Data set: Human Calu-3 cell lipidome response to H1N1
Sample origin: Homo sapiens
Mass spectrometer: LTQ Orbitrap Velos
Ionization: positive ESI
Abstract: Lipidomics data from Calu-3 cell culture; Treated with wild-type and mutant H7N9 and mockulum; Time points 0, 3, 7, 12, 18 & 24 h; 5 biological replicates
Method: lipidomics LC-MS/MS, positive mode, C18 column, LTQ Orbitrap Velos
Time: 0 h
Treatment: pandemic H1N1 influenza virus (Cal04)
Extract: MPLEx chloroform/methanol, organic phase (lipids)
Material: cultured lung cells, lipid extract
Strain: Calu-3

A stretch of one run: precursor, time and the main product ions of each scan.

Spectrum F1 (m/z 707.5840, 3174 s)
184.071|100;185.074|33;186.075|21

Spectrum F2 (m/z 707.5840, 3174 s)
183.984|100;185.031|44;186.077|20;483.272|4;623.044|4;690.230|5

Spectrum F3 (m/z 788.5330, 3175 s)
165.922|6;184.053|50;185.138|4;286.028|7;361.409|11;428.395|4;518.416|6;566.510|6;603.491|40;605.485|24;623.495|34;626.331|8;647.466|9;655.289|15;690.589|24;696.668|35;710.625|7;729.509|100;730.262|4;752.871|29;770.570|36;771.454|11

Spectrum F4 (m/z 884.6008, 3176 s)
184.023|100;261.907|7;283.281|37;351.358|12;422.208|6;508.363|12;536.595|9;566.324|19;577.366|22;605.821|7;625.546|14;646.276|21;774.814|25;825.744|14;840.787|12;865.865|25;866.722|29;867.751|8

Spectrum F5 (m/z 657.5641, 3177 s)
91.053|94;92.056|30;93.069|49;94.072|14;95.084|100;96.088|34;97.100|23;105.068|82;106.072|23;107.084|29;109.100|47;110.103|19;117.068|25;119.084|63;120.087|28;121.100|21;123.115|18;131.084|32;133.099|44;134.103|29;145.099|13;147.115|21

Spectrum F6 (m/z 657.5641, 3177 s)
145.081|11;159.108|15;203.181|23;204.097|25;215.164|12;216.211|13;227.104|11;230.212|15;242.249|14;267.296|24;292.116|12;298.318|16;316.319|13;341.424|32;342.357|57;343.345|18;354.401|15;371.210|39;372.325|100;373.327|40;583.616|14;601.609|12

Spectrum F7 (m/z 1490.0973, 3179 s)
732.614|94;733.584|4;746.691|14;757.782|4;758.621|100;772.643|14;915.665|6;941.696|6;1431.187|5

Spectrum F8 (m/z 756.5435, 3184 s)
146.980|16;184.071|100;550.483|5;572.465|12;573.468|5;696.456|7;697.460|3;756.536|4

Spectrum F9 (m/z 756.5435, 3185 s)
184.007|25;572.575|17;573.594|6;695.530|10;696.503|100;697.514|50

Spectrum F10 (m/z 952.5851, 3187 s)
298.944|27;341.104|12;605.725|43;613.267|25;628.750|20;630.546|14;639.388|10;645.358|16;668.380|12;681.948|11;692.622|100;704.873|13;758.620|73;767.483|14;790.581|22;868.278|14;874.916|12;877.638|14;878.729|10;892.848|29;905.814|13;934.759|22

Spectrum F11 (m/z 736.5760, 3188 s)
184.025|100;185.003|17;186.068|12;483.434|4;484.439|4;718.798|6

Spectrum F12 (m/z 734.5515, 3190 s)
184.031|100;185.030|32;186.032|12;482.424|7

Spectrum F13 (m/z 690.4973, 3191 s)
184.031|50;265.306|4;549.522|100;615.655|3

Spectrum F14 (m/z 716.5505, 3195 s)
183.963|100;630.266|4;656.166|4;661.185|6;699.395|4

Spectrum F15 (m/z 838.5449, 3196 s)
184.029|10;262.147|17;283.339|10;322.307|5;349.341|7;380.364|4;464.334|5;480.271|9;528.415|8;554.497|6;580.640|4;639.802|4;653.699|100;682.786|5;740.752|7;743.576|8;751.674|4;756.713|9;779.589|42;819.806|5;820.685|37;821.508|11

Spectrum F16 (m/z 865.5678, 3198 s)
519.544|7;527.667|30;532.341|13;585.861|9;605.634|9;621.642|15;661.586|12;682.564|25;689.859|5;747.902|10;754.564|13;780.646|47;781.665|19;783.558|6;806.628|30;819.545|6;826.970|23;847.836|100

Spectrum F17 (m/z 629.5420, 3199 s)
91.053|6;93.069|16;95.084|28;97.100|9;107.084|14;109.100|20;111.115|5;119.084|5;121.100|14;123.115|11;131.084|5;135.115|10;137.131|5;145.099|4;159.115|5;163.146|5;205.192|9;267.264|7;271.237|7;341.301|74;395.311|6;629.542|100

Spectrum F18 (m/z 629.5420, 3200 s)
271.215|7;339.245|5;341.262|100;342.277|7;343.371|4;345.256|10;629.543|17

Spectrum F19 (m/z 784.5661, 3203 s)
183.976|100;185.033|19;186.060|9;725.596|12

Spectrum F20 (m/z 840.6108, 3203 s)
184.022|23;369.203|13;506.524|19;558.458|15;574.294|15;654.670|30;655.617|46;657.528|30;668.593|13;683.690|26;695.790|25;699.758|100;742.724|24;755.752|38;756.378|30;762.832|10;763.748|18;780.610|53;781.543|66;813.313|14;822.598|44;823.732|28

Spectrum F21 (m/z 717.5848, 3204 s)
183.984|100;185.122|21;378.674|9;450.505|6;522.266|9;677.136|5;699.786|10

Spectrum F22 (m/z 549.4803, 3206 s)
93.069|16;95.084|100;97.100|38;107.084|17;109.100|66;111.079|5;111.115|20;121.100|46;123.115|35;135.115|47;137.131|21;139.110|4;149.130|18;151.146|8;153.125|6;163.146|5;211.203|6;219.207|8;237.218|16;239.234|8;265.250|6;549.480|63

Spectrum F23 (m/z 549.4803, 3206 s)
123.094|14;135.084|13;137.108|6;149.136|16;211.263|20;219.251|5;235.273|7;237.281|100;239.192|14;313.309|24;381.169|11;476.565|7;493.262|16

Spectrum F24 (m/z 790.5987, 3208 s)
184.052|100;219.164|4;408.380|8;457.913|7;524.461|13;525.510|12;544.610|4;610.418|10;612.744|10;628.683|9;629.955|11;649.884|8;693.460|9;703.615|13;731.625|36;747.912|11;763.311|10

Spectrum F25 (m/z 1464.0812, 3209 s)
704.578|4;705.605|7;706.654|12;732.584|100;746.584|14;758.640|21;759.662|5;915.625|7;941.665|8;942.632|3;1405.051|5

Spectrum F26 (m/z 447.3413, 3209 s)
99.024|4;141.081|86;149.043|14;151.069|5;279.265|4;289.107|100;307.194|20;387.317|8;392.071|4;429.483|14;430.360|7;431.322|18;433.047|3

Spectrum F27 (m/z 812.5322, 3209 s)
464.450|25;510.552|29;612.026|14;613.734|47;627.713|80;630.612|34;671.772|24;692.538|25;693.550|17;711.700|22;744.454|6;750.746|31;753.599|100;754.352|16;769.576|45;776.935|18;789.110|23;794.720|60

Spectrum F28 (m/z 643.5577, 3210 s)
91.053|22;93.069|64;95.084|90;97.100|31;105.069|16;107.084|46;109.100|61;111.116|15;119.084|13;121.100|50;123.115|29;131.084|11;133.099|12;135.115|33;137.131|12;145.099|11;149.130|12;173.130|8;191.177|27;267.265|10;285.254|10;643.556|100

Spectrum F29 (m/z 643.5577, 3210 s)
145.100|6;147.124|5;159.099|5;187.177|7;189.210|7;191.116|20;201.193|7;203.169|6;211.190|6;229.219|7;231.283|5;261.231|8;267.275|19;285.214|35;303.339|20;323.321|6;341.287|79;353.413|5;359.268|100;569.628|14;587.638|5;625.736|6

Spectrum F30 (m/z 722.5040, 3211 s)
91.053|5;93.069|5;95.084|5;105.069|4;107.084|4;117.068|4;119.084|7;121.100|5;129.053|6;131.084|7;133.099|5;145.099|4;146.980|7;159.115|4;184.071|100;185.074|20;186.075|5;201.161|4;266.281|9;359.254|36;361.269|4;364.257|16

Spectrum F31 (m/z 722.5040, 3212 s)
184.069|19;185.014|4;359.260|31;361.289|4;362.274|10;364.263|100;597.545|6;598.552|12;704.526|21;705.578|3

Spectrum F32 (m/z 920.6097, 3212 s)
227.154|41;313.311|34;335.806|34;535.377|37;590.339|40;718.611|21;733.849|34;734.743|54;735.690|44;737.437|33;738.582|21;772.830|22;779.896|39;780.590|23;787.632|34;819.677|29;823.540|54;862.404|25;874.807|42;901.716|21;902.790|100;903.704|60

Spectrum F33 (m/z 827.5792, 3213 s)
184.100|21;471.385|100;703.549|45;747.797|41;767.532|72;768.447|90;799.070|27;817.463|41

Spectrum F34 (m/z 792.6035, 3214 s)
184.039|100;188.090|7;504.268|4;526.472|26;610.618|12;630.692|4;638.873|6;694.814|17;705.667|9;733.517|33;774.501|5

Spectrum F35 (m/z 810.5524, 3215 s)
184.048|33;185.091|18;208.193|3;212.106|7;479.384|3;519.331|15;526.299|5;531.539|7;537.600|15;555.875|4;563.906|8;611.768|100;625.872|5;691.623|6;698.554|8;709.598|12;792.881|14;800.548|5

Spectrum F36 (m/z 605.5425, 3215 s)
93.069|4;95.084|49;97.100|26;107.084|4;109.100|33;111.115|13;113.095|2;121.099|15;123.115|16;125.131|3;135.115|11;137.131|7;149.130|7;151.146|4;163.146|4;165.161|4;177.161|2;247.238|7;249.254|3;265.249|19;267.264|7;605.542|100

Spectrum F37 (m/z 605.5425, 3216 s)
135.142|5;137.130|4;149.109|5;151.115|6;163.121|4;165.205|7;177.214|4;249.289|11;265.243|100;267.249|35;303.297|6;321.304|44;531.665|25;549.656|6

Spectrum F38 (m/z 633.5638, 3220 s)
93.069|5;95.084|45;96.088|17;97.100|15;98.104|4;107.084|5;109.100|28;110.103|12;111.115|7;121.099|10;122.103|4;123.115|14;124.119|7;133.100|3;135.115|7;136.118|4;137.131|6;138.134|3;149.131|3;268.268|4;292.268|3;633.564|100

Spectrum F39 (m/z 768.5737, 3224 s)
184.011|100;185.002|25;186.069|8;585.620|4;627.624|10;709.572|27

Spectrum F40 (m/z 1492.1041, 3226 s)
732.597|74;733.618|89;734.618|21;746.605|11;747.656|14;758.630|77;759.618|100;760.627|22;772.620|11;773.653|13;915.688|4;916.711|6;941.707|3;942.755|8;1432.171|7;1433.145|5

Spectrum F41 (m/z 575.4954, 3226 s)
91.053|5;93.069|40;95.084|100;97.064|5;97.100|46;107.084|36;109.100|56;111.079|7;111.115|21;117.008|17;121.100|82;123.115|25;135.115|67;137.131|14;149.130|26;151.146|5;153.125|8;163.146|9;177.161|5;219.207|6;237.218|7;265.249|7

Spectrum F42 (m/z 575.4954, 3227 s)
133.137|26;135.030|22;137.182|19;150.181|31;151.076|14;153.090|18;219.273|40;237.185|70;238.291|19;239.272|17;265.224|100;266.317|47;319.260|18;321.329|34;337.276|15;340.265|17;343.083|16;501.391|30;502.560|15;518.717|14;519.863|19;557.729|69

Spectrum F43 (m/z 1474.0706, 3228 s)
714.725|12;715.622|14;716.623|99;730.631|13;732.583|8;742.671|14;758.628|100;759.638|17;767.632|5;772.650|16;941.830|7;1415.121|8

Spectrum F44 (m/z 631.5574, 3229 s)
93.069|8;95.084|66;97.100|23;107.084|9;109.100|45;111.115|10;121.100|18;123.115|24;125.094|8;133.099|4;135.115|14;137.131|10;147.115|6;149.130|5;161.130|6;175.146|5;177.161|5;189.161|4;267.264|8;273.254|4;291.264|6;631.557|100

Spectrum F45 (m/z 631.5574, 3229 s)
135.094|17;137.174|8;147.070|8;161.083|8;175.179|12;177.122|22;179.226|11;189.153|10;191.181|14;217.260|10;249.239|27;265.321|20;273.220|61;291.271|56;321.185|7;325.264|7;329.363|7;341.337|80;347.289|100;557.632|30;575.545|9;613.714|17

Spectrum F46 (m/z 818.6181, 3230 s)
184.068|99;207.894|3;255.133|3;554.419|4;576.668|3;605.562|23;627.803|5;631.637|5;632.682|9;633.737|100;635.504|11;636.158|3;677.267|7;731.641|4;759.580|51;760.598|32;772.666|4;774.447|3;782.851|6;786.833|4;800.744|22;801.409|4

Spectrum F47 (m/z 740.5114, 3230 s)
91.053|17;93.069|12;95.084|27;97.100|6;105.069|15;107.084|8;109.100|16;117.068|6;119.084|19;121.100|8;123.115|9;131.084|7;133.099|14;145.099|5;147.115|6;184.071|100;203.177|11;239.234|5;282.275|5;313.270|53;330.275|9;599.494|11

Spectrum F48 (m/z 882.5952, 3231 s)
246.285|11;307.066|4;308.215|6;381.236|15;443.318|9;502.376|29;503.477|4;504.322|4;525.289|8;601.405|23;626.300|13;688.939|8;692.607|13;702.614|8;762.707|11;768.990|4;770.966|13;795.621|6;797.642|17;822.697|100;847.832|23;864.980|11

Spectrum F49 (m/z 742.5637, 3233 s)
184.082|100;184.952|7;186.129|3;430.492|3;482.768|4;501.499|3;682.493|5;683.600|16;725.324|4

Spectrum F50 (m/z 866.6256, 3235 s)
184.066|35;251.118|10;554.339|29;563.906|10;605.415|13;621.585|19;648.416|23;649.394|93;661.423|17;682.685|28;683.513|39;684.534|42;688.231|10;767.621|26;782.650|34;807.526|46;808.390|100;809.521|12;811.610|14;849.835|27;850.906|16;858.949|16

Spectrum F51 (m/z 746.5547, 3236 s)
184.038|13;343.059|45;494.334|17;538.555|14;622.713|100;623.651|51;687.909|46;728.964|27

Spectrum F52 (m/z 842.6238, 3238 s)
184.016|100;347.287|4;419.253|5;490.339|3;556.473|6;755.306|5;772.204|8;782.417|5;783.624|4;824.461|11;825.107|4

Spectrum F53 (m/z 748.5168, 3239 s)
184.041|42;185.057|7;359.340|24;388.396|11;390.273|100;563.624|21;624.610|3;730.566|18

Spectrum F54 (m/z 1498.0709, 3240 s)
690.661|42;704.398|9;706.675|11;714.653|10;716.731|6;732.565|45;740.564|56;746.721|16;754.643|8;758.662|100;766.587|94;780.620|22;781.705|21;782.746|22;792.678|13;793.664|6;808.677|77;822.635|11;949.686|7;991.665|11;1439.191|20;1491.576|6

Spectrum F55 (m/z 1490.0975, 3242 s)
732.611|92;746.720|15;758.610|100;759.617|3;772.641|16;784.557|5;915.699|6;941.676|6;1431.157|7

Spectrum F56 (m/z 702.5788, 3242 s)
184.070|100;256.261|12;266.280|9;284.291|22;302.301|8;339.283|8;504.504|4;522.516|64

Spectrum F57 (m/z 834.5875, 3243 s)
184.003|100;649.733|3;736.562|4;741.902|16;747.609|24;775.683|3;817.102|4

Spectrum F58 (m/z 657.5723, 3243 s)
93.069|21;95.084|100;97.100|33;107.084|23;109.100|69;111.115|19;121.100|49;123.115|29;125.094|11;133.099|8;135.115|45;137.131|11;147.115|9;149.130|20;151.146|7;161.130|9;163.146|9;175.145|8;205.192|8;247.239|9;265.249|20;657.571|83

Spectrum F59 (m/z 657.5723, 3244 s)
161.096|4;175.209|5;189.172|4;207.219|4;233.270|3;237.266|3;247.251|4;265.276|16;277.267|4;291.315|3;301.348|18;319.349|10;321.314|7;339.398|13;357.221|3;370.421|4;371.392|4;375.443|18;377.125|3;565.795|3;583.658|12;657.582|100

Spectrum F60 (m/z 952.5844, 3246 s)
310.338|49;363.336|76;376.275|34;461.531|22;470.781|19;504.436|27;568.469|19;670.515|32;691.728|20;692.773|49;747.688|31;758.597|100;759.270|29;768.725|28;796.776|21;806.865|34;883.357|17;893.617|59;899.936|18;916.650|42;934.868|32;936.031|33

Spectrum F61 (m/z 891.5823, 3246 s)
388.330|12;545.293|5;624.458|13;631.775|4;687.682|11;708.776|5;779.613|19;780.674|14;802.985|7;832.410|40;835.562|100;849.694|15;873.631|65;874.820|11;876.413|3

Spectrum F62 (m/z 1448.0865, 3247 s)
690.602|79;704.616|10;758.641|100;772.638|14;873.740|4;941.736|9;1389.186|5

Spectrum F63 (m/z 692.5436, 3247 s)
184.108|100;185.063|42;185.978|7;198.193|4;265.033|9;267.279|6;451.270|19;456.346|4;479.468|8;480.561|4;481.525|11;492.381|11;517.167|3;537.763|4;545.539|15;592.533|3;607.538|4;633.298|5;673.990|6;674.860|6;675.561|6;682.129|7
